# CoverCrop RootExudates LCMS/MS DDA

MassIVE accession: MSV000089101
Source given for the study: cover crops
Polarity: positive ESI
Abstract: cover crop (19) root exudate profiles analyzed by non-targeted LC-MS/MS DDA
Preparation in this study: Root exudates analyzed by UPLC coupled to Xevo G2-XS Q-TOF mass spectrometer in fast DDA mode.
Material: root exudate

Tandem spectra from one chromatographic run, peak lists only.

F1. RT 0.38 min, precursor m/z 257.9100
          m/z (Th)  RelativeIntensity
           80.9546                 30
           84.9619                999
           98.9597                 27
          114.9668                 29
          124.9390                388
          125.9453                 23
          126.9495                 32
          130.9616                 55
          137.0590                 25
          142.9102                 25
          154.9471                169
          154.9592                 70
          155.9561                 89
          156.9066                 37
          158.9568                 23
          170.9514                 24
          171.0404                 55
          178.9072                 46
          198.9281                 60
          198.9402                147
          198.9547                 23
          201.1517                 89
          202.2117                 23
          240.9044                 23

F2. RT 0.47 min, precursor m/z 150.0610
          m/z (Th)  RelativeIntensity
           65.0392                 31
           77.0378                 78
           77.0430                116
           81.0690                 31
           89.0383                 76
           89.0487                 36
           91.0559                612
           92.0515                 62
           94.0682                 48
          101.0426                 43
          103.0537                118
          106.0604                 54
          106.0658                200
          106.0754                 52
          107.0507                999
          107.0779                222
          108.0438                 38
          108.0579                229
          108.0731                 58
          108.0801                107
          109.0491                 42
          109.0589                 40
          109.0656                 59
          116.0502                 29
          117.0559                171
          118.0624                 74
          118.0694                160
          119.0337                 57
          119.0525                 91
          120.0417                 93
          120.0495                101
          120.0801                 52
          122.0738                 69
          133.0557                 99
          134.0602                479
          135.0688                539

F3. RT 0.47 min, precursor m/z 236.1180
          m/z (Th)  RelativeIntensity
           58.0658                381
           58.0708                290
           60.0809                282
           60.0856                181
           75.0721                315
           81.0729                320
           87.0452                613
           92.0495                250
           95.0641                358
          105.0734                456
          109.0548                195
          112.0401                239
          121.0433                701
          121.0666                190
          127.0655                239
          128.0457                217
          130.0670                233
          132.0465                266
          135.0746                206
          138.0602                451
          146.0568                298
          146.0668                999
          148.0517                185
          149.0814                304
          149.1092                315
          150.0966                185
          158.0677                304
          162.0919                341
          162.1159                309
          174.0879                271
          176.1083                222
          177.0693                293
          177.0908                239
          188.0513                282
          193.1100                266
          201.1005                288

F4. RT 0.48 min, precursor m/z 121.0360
          m/z (Th)  RelativeIntensity
           65.0389                 40
           77.0393                999
           78.0447                 42
           79.0539                161
           79.0592                 54
           81.0735                 65
           91.0560                185
           93.0461                 27
          103.0472                 39
          103.0557                132
          106.0559                 30
          106.0639                164
          106.0711                 87
          107.0737                223

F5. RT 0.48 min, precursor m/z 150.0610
          m/z (Th)  RelativeIntensity
           65.0453                 51
           66.0483                 45
           67.0249                104
           68.0574                 92
           77.0333                 27
           77.0402                100
           78.0387                 38
           79.0351                 38
           79.0432                 27
           89.0425                 45
           91.0553                823
           92.0578                 43
           94.0411                 42
          103.0549                 88
          105.0738                110
          106.0647                303
          107.0498                999
          107.0766                345
          108.0553                297
          109.0487                 45
          109.0627                 26
          116.0506                 74
          117.0618                206
          118.0649                 42
          118.0727                 64
          118.0790                 85
          119.0515                 49
          120.0455                326
          120.0764                 72
          121.0632                 86
          133.0913                 35
          134.0614                751
          135.0650                485
          135.0728                437
          136.0749                 79
          136.0971                 68

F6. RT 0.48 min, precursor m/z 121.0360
          m/z (Th)  RelativeIntensity
           65.0385                 30
           75.0254                 23
           77.0393                999
           79.0553                175
           81.0689                 42
           91.0553                160
           91.0605                 79
           93.0438                 57
           93.0577                 34
           93.0716                 37
           94.0422                 43
           95.0563                 28
          102.0435                 20
          103.0470                 30
          103.0575                121
          105.0784                 21
          106.0611                 46
          106.0668                169
          107.0721                 44
          107.0782                 36
          107.0846                 31

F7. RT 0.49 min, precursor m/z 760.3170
          m/z (Th)  RelativeIntensity
          115.0450                 38
          124.9233                 14
          214.1401                 51
          214.1478                176
          215.1600                 18
          232.1537                 93
          264.1214                 24
          265.0895                 14
          320.1216                 59
          346.1819                 21
          347.1906                 18
          364.2065                 27
          478.2312                 14
          479.2473                 18
          567.8054                 16
          610.2646                 41
          624.7100                 15
          628.2697                 14
          628.2901                 14
          629.2867                 32
          724.3022                 14
          742.3145                695
          743.2816                 15
          743.3206                248
          760.3258                999

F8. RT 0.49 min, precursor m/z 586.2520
          m/z (Th)  RelativeIntensity
           97.0303                 25
          112.1059                 43
          127.0441                 93
          163.0576                 27
          178.1224                 47
          180.1392                 24
          190.1217                 30
          209.1412                 30
          214.1385                 31
          226.1477                 54
          227.1514                 29
          244.1554                999
          245.1643                 36
          249.0602                 41
          254.1548                 27
          262.1569                 46
          263.1619                 24
          284.1104                 34
          298.0020                 24
          314.1563                 25
          370.1855                 45
          370.1979                 67
          381.1718                 36
          388.1912                 34
          420.1169                 27
          436.1080                 29
          460.1357                 33
          469.9405                 33
          507.1673                 28
          568.2529                493
          568.2823                244
          569.1956                 35
          569.2583                135
          569.2850                118
          581.1367                 28
          586.2480                 58

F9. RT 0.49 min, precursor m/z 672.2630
          m/z (Th)  RelativeIntensity
          103.0390                 48
          141.0381                109
          173.0420                 84
          196.1290                 61
          210.1533                 46
          214.1460                593
          215.1494                116
          232.1575                177
          232.1725                134
          233.1715                 76
          262.1702                 58
          269.0634                 53
          316.1502                 48
          326.7905                 46
          334.1213                 58
          351.0981                 56
          412.7436                 99
          423.1225                 53
          442.1617                 63
          453.2256                 86
          453.9814                 53
          611.9618                 46
          612.2938                 73
          641.6749                 53
          654.2624                999
          654.3108                 86
          655.2424                137
          655.2824                104
          672.2540                 99

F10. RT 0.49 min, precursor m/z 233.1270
          m/z (Th)  RelativeIntensity
           72.0449                205
           83.0859                 39
           84.0989                 37
           85.0297                 76
           86.0385                 38
           86.0626                 31
          102.0539                 44
          107.0491                 31
          110.0271                 44
          113.1214                 25
          114.0507                 46
          114.0562                 33
          115.0555                 89
          115.0635                 69
          117.0784                 46
          118.0477                 31
          130.0766                 41
          132.0658                152
          132.0744                 72
          133.0686                 75
          133.0759                 37
          134.0672                 59
          144.0901                 74
          146.0614                 24
          146.1065                 28
          151.0918                 27
          155.0289                 49
          174.0897                 30
          183.0992                 29
          188.1036                 37
          197.1410                 56
          201.0447                117
          201.0560                 92
          215.1473                999
          216.1491                 58
          216.1595                 40

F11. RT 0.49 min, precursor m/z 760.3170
          m/z (Th)  RelativeIntensity
          214.1389                 92
          214.1497                124
          220.9219                 32
          232.1478                 39
          232.1608                 86
          242.0697                 51
          247.0916                 30
          255.0512                 36
          346.1904                 58
          346.2017                102
          353.9391                 47
          364.2044                 59
          460.2234                 30
          460.9523                 30
          470.2870                 32
          478.2251                 30
          478.2436                 66
          479.2292                 32
          519.7671                 36
          543.0461                 34
          548.8895                 36
          570.6908                 42
          574.0483                 52
          592.2527                 34
          611.2844                 34
          640.8960                 30
          652.2614                 44
          695.2090                 36
          725.3045                 36
          733.6351                 42
          742.2905                105
          742.3174                296
          743.3066                149
          743.3295                 87
          743.3552                 69
          760.3235                999

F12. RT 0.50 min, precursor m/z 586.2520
          m/z (Th)  RelativeIntensity
          100.1163                178
          100.1212                 60
          127.0722                 57
          174.0884                 52
          225.1125                 50
          227.1526                 62
          244.1508                541
          244.1622                813
          245.1552                162
          248.1461                 85
          250.2163                 50
          262.1682                176
          271.0589                 50
          284.0798                 60
          344.0748                 82
          368.2402                 52
          404.1237                265
          406.2044                110
          415.8674                 52
          468.1126                 62
          473.7637                 50
          484.8831                 50
          489.2328                 80
          494.0863                100
          508.9325                 52
          511.1879                 60
          524.1783                 60
          551.2464                 50
          556.3286                 87
          568.2327                 65
          568.2633                999
          569.2734                 55
          569.2946                 65
          569.6685                 52
          578.6805                 50
          586.2460                 97

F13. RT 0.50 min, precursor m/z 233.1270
          m/z (Th)  RelativeIntensity
           55.0608                 29
           72.0441                 92
           72.0502                106
           73.0474                 61
           83.0829                105
           84.0871                 69
           84.0935                 38
           85.0273                165
           85.0373                 43
           86.0328                189
           86.0388                 43
           98.0322                 33
          102.0627                 34
          107.0518                 54
          114.0531                 88
          114.0594                 73
          115.0495                 38
          115.0538                 75
          115.0623                113
          115.9617                 43
          116.0424                 57
          132.0647                128
          132.0710                134
          133.0647                 98
          133.0724                126
          133.0781                 83
          134.0729                 38
          135.0608                 47
          140.1167                 30
          141.0473                 31
          147.9265                 35
          160.1252                 98
          173.0544                 39
          201.0431                 99
          215.1467                999
          216.1442                 98

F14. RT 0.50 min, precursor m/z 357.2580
          m/z (Th)  RelativeIntensity
           83.0863                115
           96.0755                 70
          100.1115                346
          100.1212                284
          112.1117                 67
          114.0867                450
          114.0953                999
          117.1489                 70
          126.0938                104
          128.0633                127
          129.1069                 87
          131.1304                132
          134.0932                 87
          151.0422                 73
          161.9107                129
          168.0060                 79
          192.9841                 82
          199.1813                 70
          209.1677                172
          209.8437                121
          213.1960                326
          216.9818                 67
          223.1508                138
          224.1293                312
          226.2008                177
          227.1728                495
          227.1911                252
          232.0849                129
          234.0797                 87
          241.1498                151
          241.1628                240
          241.1810                141
          322.2522                365
          340.2577                224
          340.2678                138
          341.2792                101

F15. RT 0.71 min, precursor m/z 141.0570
          m/z (Th)  RelativeIntensity
           57.0450                183
           68.0255                279
           72.0761                 36
           78.0285                 21
           82.0406                999
           83.0311                 25
           83.0374                 45
           85.0525                383
           95.0326                119
           97.0561                 29
           99.0670                289
           99.0738                 94
          110.0445                 29
          110.0567                 25
          110.0666                 55
          124.0674                 44

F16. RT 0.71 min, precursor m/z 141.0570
          m/z (Th)  RelativeIntensity
           68.0194                 91
           68.0244                141
           80.9448                100
           82.0396                999
           83.0460                 58
           85.0487                314
           85.0553                172
           95.0295                 55
           99.0657                 58
           99.0764                210
          127.0275                 55

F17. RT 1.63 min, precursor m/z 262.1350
          m/z (Th)  RelativeIntensity
           84.0877                 35
           85.0288                 43
           87.0444                 53
           96.0468                231
           97.0297                349
           98.0305                 35
           99.0426                 57
          108.0405                 35
          115.0399                 98
          126.0513                 78
          137.0011                 37
          144.0588                137
          144.0683                 86
          154.9756                 67
          160.9120                 45
          162.0706                 76
          170.1292                 76
          178.1277                 49
          178.9040                 53
          180.1222                 69
          226.1373                 49
          226.1497                 67
          244.1535                999
          244.1768                 41
          245.1454                 41
          245.1657                 35

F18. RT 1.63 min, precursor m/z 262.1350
          m/z (Th)  RelativeIntensity
           69.0409                 68
           83.0885                 72
           84.0450                 78
           85.0328                 54
           96.0449                 59
           96.0512                105
           97.0247                 62
           97.0329                107
           98.0590                 59
          112.1108                 61
          112.1150                 22
          114.0561                 30
          115.0444                 30
          116.0388                 71
          116.0745                 26
          126.0548                 33
          127.0399                 64
          128.0752                 28
          130.0565                 42
          144.0675                266
          145.0486                 29
          162.0750                 59
          178.1270                 45
          184.1262                 54
          198.9289                 38
          208.1286                 30
          226.1463                 81
          244.1546                999
          245.1585                159
          245.1765                 26

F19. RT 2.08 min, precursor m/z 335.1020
          m/z (Th)  RelativeIntensity
           81.0680                197
           84.9576                131
          134.0572                131
          152.1119                175
          161.1052                139
          173.0756                999
          173.0861                483
          174.0825                161
          174.0894                146
          195.1185                234
          213.1110                153
          224.0981                139
          231.0570                212
          232.9506                131
          249.8720                161
          269.7883                219
          276.8467                139

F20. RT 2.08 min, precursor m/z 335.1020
          m/z (Th)  RelativeIntensity
           80.0614                139
          144.9900                116
          149.0263                295
          149.1086                202
          160.9970                104
          173.0801                999
          177.0580                110
          178.0203                104
          178.0498                144
          193.0988                104
          210.9679                104
          242.0711                116
          249.8824                121
          262.1090                150
          263.0420                121
          282.9807                144
          318.1127                110
          318.1632                248

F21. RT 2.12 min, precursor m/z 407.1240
          m/z (Th)  RelativeIntensity
           98.0257                171
          126.0663                256
          142.9808                171
          164.0767                162
          189.0996                154
          197.0015                188
          201.1259                367
          222.2696                171
          228.1524                171
          244.1571                999
          244.9606                196
          245.1577                410
          261.0866                401
          261.1100                239
          262.0938                162
          263.1397                214
          265.0634                162
          272.1020                214
          273.1287                256
          280.0612                495
          312.9085                162
          318.0182                453
          324.0327                214
          389.0797                188

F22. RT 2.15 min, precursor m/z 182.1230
          m/z (Th)  RelativeIntensity
           56.9410                 75
           56.9454                 75
           68.9932                 63
           81.0732                127
           96.9694                 66
           97.9674                999
           97.9752                413
          100.9304                 94
          140.1121                 94
          152.0561                 44
          162.1224                 42
          164.1374                 49
          164.1472                162
          165.1127                 98
          169.0462                 59

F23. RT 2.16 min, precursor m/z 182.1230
          m/z (Th)  RelativeIntensity
           56.9415                152
           56.9449                 49
           80.0554                 44
           83.0831                 46
           89.9355                 36
           91.0579                 40
           94.9983                 77
           97.9701                999
           98.9265                 40
          100.9274                 29
          100.9360                130
          100.9535                 85
          108.0458                 36
          108.0569                 97
          111.0991                 77
          121.0117                 36
          124.8970                 38
          136.0404                 36
          162.1276                 52
          180.1388                 54

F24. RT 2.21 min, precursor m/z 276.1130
          m/z (Th)  RelativeIntensity
           83.0836                 59
           83.0895                 26
           84.0427                 25
           97.0293                919
           98.0304                 57
          112.0349                 27
          112.0408                 67
          112.1141                 20
          113.0247                 21
          114.0543                 76
          119.0495                 36
          129.0206                 21
          133.9169                 68
          140.1087                 24
          141.0187                 40
          147.0473                213
          148.0623                 31
          158.0441                999
          159.0463                 31
          176.0494                 53
          176.0565                147
          176.0673                 59
          198.1226                 39
          240.1234                215
          258.1325                668
          258.1474                105
          259.1312                 58
          259.1456                 39

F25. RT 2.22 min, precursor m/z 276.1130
          m/z (Th)  RelativeIntensity
           83.0862                 56
           85.0275                 35
           96.0437                 84
           96.0519                 31
           97.0276                687
           97.0332                194
           99.0082                 22
          112.0387                 57
          112.0447                 61
          112.1116                 31
          114.0524                 41
          114.0587                 46
          114.1021                 31
          140.0364                 26
          141.0159                 36
          147.0411                 88
          147.0498                 80
          158.0442                999
          159.0329                 33
          176.0560                143
          240.1270                305
          241.1313                 27
          258.1330                805
          259.1281                 23
          259.1377                 36

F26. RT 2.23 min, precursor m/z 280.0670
          m/z (Th)  RelativeIntensity
           84.9661                 86
           92.0587                 74
           96.0443                 64
           96.9913                 54
          117.9649                 62
          127.0715                224
          127.0787                 64
          130.0667                 44
          137.0616                 49
          144.1091                 66
          147.1138                 98
          157.0572                 62
          170.9081                101
          172.0389                 94
          180.0390                 44
          199.1489                 49
          200.0800                128
          201.0483                517
          202.0482                999
          202.0604                740
          203.0452                101
          203.0611                 49
          274.7841                 54
          280.0677                 44

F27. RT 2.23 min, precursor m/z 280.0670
          m/z (Th)  RelativeIntensity
           81.0749                 55
          100.9922                 47
          111.0598                105
          121.0303                 52
          127.0669                 63
          127.0764                102
          128.0755                 47
          138.0654                 52
          143.0509                123
          152.8974                 50
          152.9193                 55
          154.0570                 63
          168.9620                 55
          173.0394                 68
          173.0506                 52
          174.0564                 71
          174.0668                 52
          181.0741                 79
          181.9666                 52
          201.0490                652
          202.0437                389
          202.0560                999
          208.0937                 81
          209.9378                 89
          220.0282                 76
          234.1099                 52

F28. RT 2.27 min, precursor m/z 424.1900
          m/z (Th)  RelativeIntensity
           84.0430                 20
          112.1106                 20
          112.1193                 20
          126.0606                 57
          139.0056                 21
          144.0695                 31
          153.0669                 20
          162.0728                 60
          170.9766                 21
          213.0698                 21
          226.1474                116
          227.1408                 22
          239.9726                 21
          244.1546                999
          245.1574                 22
          262.1443                 30
          262.1622                 46
          263.1725                 26
          268.0551                 21
          278.1473                 21
          279.0723                 22
          297.0458                 28
          302.0060                 35
          319.0801                 27
          320.9733                 20
          339.0587                 29
          369.2974                 43
          385.0169                 21
          388.1953                 66
          406.2104                496
          407.1942                 22
          407.2076                 78
          407.2344                 29

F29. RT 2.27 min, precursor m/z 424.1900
          m/z (Th)  RelativeIntensity
           81.0017                 90
          110.0770                 93
          112.1163                 67
          127.0387                 46
          144.0641                 83
          144.1215                 57
          146.0045                 54
          171.0502                 62
          173.1069                 83
          193.0340                 75
          206.8145                 46
          209.7973                 52
          217.9515                139
          224.0944                 59
          226.1336                 49
          226.1439                 46
          244.1542                999
          245.0716                173
          245.1543                144
          245.1788                 49
          246.9815                 54
          249.1545                 49
          253.0059                 49
          254.1016                 46
          262.1654                 62
          262.1759                 59
          288.1071                 46
          319.9121                173
          327.1164                 49
          347.8845                 49
          362.1955                 46
          365.9340                 49
          382.1096                 80
          406.2074                782
          406.2286                168
          407.1946                111

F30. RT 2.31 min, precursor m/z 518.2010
          m/z (Th)  RelativeIntensity
          153.0656                 91
          180.0272                 52
          233.0055                 39
          261.0942                 39
          264.0609                 41
          277.9972                 39
          305.0915                 35
          311.0551                 66
          315.1025                 39
          325.9542                 35
          356.1440                 79
          363.8643                 50
          367.8563                 39
          368.1538                 35
          377.0225                 48
          377.1056                999
          378.1094                251
          384.7768                114
          419.1959                 58
          421.0292                 46
          428.1908                 35
          441.8079                 46
          447.1486                 35
          457.2656                 37
          458.1956                 70
          502.1519                 48

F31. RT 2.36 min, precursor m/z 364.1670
          m/z (Th)  RelativeIntensity
           85.0313                 29
          114.0578                101
          114.0640                 29
          126.0584                 41
          172.1280                 27
          178.1331                 34
          196.1316                108
          199.0937                 29
          205.8990                 21
          212.1350                 45
          214.1432                999
          215.1396                 69
          215.1567                 50
          232.1596                 24
          269.1774                 32
          346.1835                 50
          346.1973                 29
          347.1919                 41
          364.1699                 58

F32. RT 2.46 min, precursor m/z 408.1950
          m/z (Th)  RelativeIntensity
          118.0885                 36
          144.0754                 24
          226.1439                170
          227.1494                 22
          244.1540                999
          245.1619                122
          262.1664                104
          273.1350                 29
          372.2016                 28
          372.2150                 26
          373.2108                 21
          390.2111                 71

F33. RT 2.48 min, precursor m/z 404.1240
          m/z (Th)  RelativeIntensity
           97.0253                358
          122.0889                415
          127.0684                377
          153.0559                377
          207.1227                452
          226.0435                339
          242.0972                358
          242.1385                735
          244.1475                490
          245.0946                716
          248.9069                566
          250.9859                396
          252.9084                358
          261.1416                999
          275.9714                377
          282.1730                358
          287.1111                735
          288.1189                471
          295.0679                396
          314.9930                471
          315.1233                433
          333.6991                396
          339.1604                886
          351.0924                490
          354.0252                358
          386.1362                339
          387.2467                339

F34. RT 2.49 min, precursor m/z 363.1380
          m/z (Th)  RelativeIntensity
           98.0952                300
          128.0618                792
          128.0811                276
          130.0404                216
          142.9348                216
          145.0642                216
          154.0999                288
          157.1080                240
          164.9167                264
          182.0912                216
          186.0355                336
          189.0175                348
          190.0225                240
          193.9600                396
          214.1430                396
          214.1501                348
          220.0793                240
          221.8997                216
          223.9186                264
          231.9923                288
          232.1661                468
          243.1213                999
          243.1315                792
          253.8648                216
          263.1144                216
          264.1087                240
          265.1117                216
          281.1259                240
          281.9560                444
          283.1182                780
          285.1197                324
          319.1390                360
          345.2326                216

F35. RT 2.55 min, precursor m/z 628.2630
          m/z (Th)  RelativeIntensity
           97.0303                 32
          132.0645                 23
          214.1452                506
          215.1464                 42
          215.1564                 38
          229.0744                 25
          232.1565                214
          233.1638                 68
          346.1884                109
          364.1953                 44
          474.2037                 29
          478.2243                 50
          610.2697                999
          611.2728                247

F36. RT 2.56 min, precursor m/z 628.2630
          m/z (Th)  RelativeIntensity
           97.0274                 33
          214.1416                485
          215.1487                122
          229.0764                 34
          232.1509                186
          232.1659                 99
          233.1603                 36
          244.1602                 37
          327.8818                 27
          328.1791                 23
          337.0972                 23
          346.1851                107
          347.1838                 41
          347.1949                 26
          364.1881                 35
          364.2051                 29
          478.2278                 28
          590.8428                 23
          610.2701                999
          610.3165                 23
          611.2683                309
          611.3033                 63
          612.2964                 29

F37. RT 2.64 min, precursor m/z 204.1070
          m/z (Th)  RelativeIntensity
           81.0682                 53
           88.9796                 53
           93.0218                 71
          111.0873                 59
          121.0909                326
          122.9543                 56
          124.0411                 68
          131.0678                 80
          145.0387                 62
          145.0527                 53
          145.0654                 59
          145.0905                 53
          146.0307                 86
          146.0953                 62
          147.1105                 71
          149.0912                 62
          160.1097                544
          161.1249                145
          162.1282                999
          163.1319                118
          169.0410                 59

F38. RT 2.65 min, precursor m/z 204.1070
          m/z (Th)  RelativeIntensity
           59.0480                 48
           84.9638                 96
           93.0227                 46
           97.0455                 70
          113.0459                 60
          115.0616                207
          120.0788                 53
          121.0858                106
          121.0915                145
          122.0885                 43
          122.9509                 92
          133.0833                 43
          133.9801                 43
          134.0986                 43
          146.0958                140
          146.1023                171
          147.1016                212
          147.1133                 82
          159.0979                 58
          160.1107                610
          160.1211                133
          161.1211                 51
          161.9940                 43
          162.0267                 48
          162.1306                999
          163.1339                 48
          164.9794                 67
          171.1009                 55
          174.0493                 46
          175.1392                 67
          187.1008                 53
          188.0346                 79

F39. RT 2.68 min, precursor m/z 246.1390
          m/z (Th)  RelativeIntensity
           72.0446                 46
           83.0857                 38
           99.0442                200
          110.0600                 25
          110.0969                 20
          112.1120                 27
          128.0722                152
          142.1272                 20
          146.0802                138
          146.0880                 33
          210.1509                 39
          228.1594                999
          229.1632                 95

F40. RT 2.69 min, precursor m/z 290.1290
          m/z (Th)  RelativeIntensity
           96.0444                226
           97.0476                 34
          111.0449                703
          112.0495                 49
          119.0484                 21
          119.0543                 36
          126.0550                 32
          127.1003                 47
          128.0701                517
          129.0799                 47
          129.0870                 44
          130.0313                 22
          140.0430                 31
          147.0451                178
          172.0610                999
          173.0632                 63
          185.9170                 21
          190.0718                 98
          213.1000                 43
          213.1105                 41
          254.1392                415
          255.1405                 74
          255.1495                 23
          272.1487                728
          273.1496                114
